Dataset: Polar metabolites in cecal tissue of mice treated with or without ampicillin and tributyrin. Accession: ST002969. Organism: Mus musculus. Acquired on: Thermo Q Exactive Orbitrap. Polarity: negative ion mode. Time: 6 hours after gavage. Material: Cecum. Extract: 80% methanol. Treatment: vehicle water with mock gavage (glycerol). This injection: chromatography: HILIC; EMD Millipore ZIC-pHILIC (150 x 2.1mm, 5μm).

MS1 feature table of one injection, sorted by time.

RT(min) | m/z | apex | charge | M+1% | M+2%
13.83 | 273.101 | 2.9e4 | - | - | -
13.83 | 288.909 | 2.8e4 | - | - | -
13.83 | 379.083 | 2.8e4 | - | - | -
13.86 | 117.019 | 1.7e5 | - | - | -
13.86 | 226.012 | 1.6e5 | - | - | -
13.86 | 132.868 | 1.4e5 | - | - | -
13.86 | 162.839 | 1.0e5 | - | - | -
13.86 | 134.865 | 9.3e4 | - | - | -
13.86 | 320.092 | 8.6e4 | - | - | -
13.86 | 183.963 | 8.2e4 | - | - | -
13.86 | 197.940 | 5.6e4 | - | - | -
13.86 | 135.895 | 4.3e4 | - | - | -
13.86 | 242.103 | 4.0e4 | - | - | -
13.86 | 377.059 | 3.6e4 | - | - | -
13.87 | 580.972 | 4.8e4 | - | - | -
13.87 | 564.997 | 3.4e4 | - | - | -
13.89 | 197.808 | 2.8e5 | - | - | -
13.89 | 195.811 | 2.1e5 | - | - | -
13.89 | 125.001 | 1.8e5 | - | - | -
13.89 | 286.978 | 1.2e5 | - | - | -
13.89 | 78.959 | 9.1e4 | - | - | -
13.89 | 62.997 | 8.4e4 | - | - | -
13.89 | 82.972 | 6.8e4 | - | - | -
13.89 | 214.996 | 5.5e4 | - | - | -
13.89 | 178.978 | 4.3e4 | - | - | -
13.89 | 98.974 | 4.1e4 | - | - | -
13.89 | 306.076 | 3.4e4 | - | - | -
13.89 | 280.104 | 3.2e4 | - | - | -
13.89 | 273.000 | 3.1e4 | - | - | -
13.89 | 267.010 | 3.0e4 | - | - | -
13.89 | 283.030 | 2.8e4 | - | - | -
13.90 | 521.034 | 2.0e5 | 1 | 11 | 16
13.90 | 537.008 | 9.7e4 | 1 | 11 | 24
13.90 | 445.107 | 7.3e4 | 1 | 15 | 8
13.90 | 558.991 | 6.4e4 | - | - | -
13.90 | 543.018 | 5.7e4 | - | - | -
13.90 | 662.023 | 5.1e4 | 1 | 16 | 29
13.90 | 809.019 | 4.5e4 | 1 | 21 | 33
13.90 | 793.045 | 4.2e4 | 1 | 17 | 38
13.93 | 121.030 | 2.5e5 | 1 | 7 | -
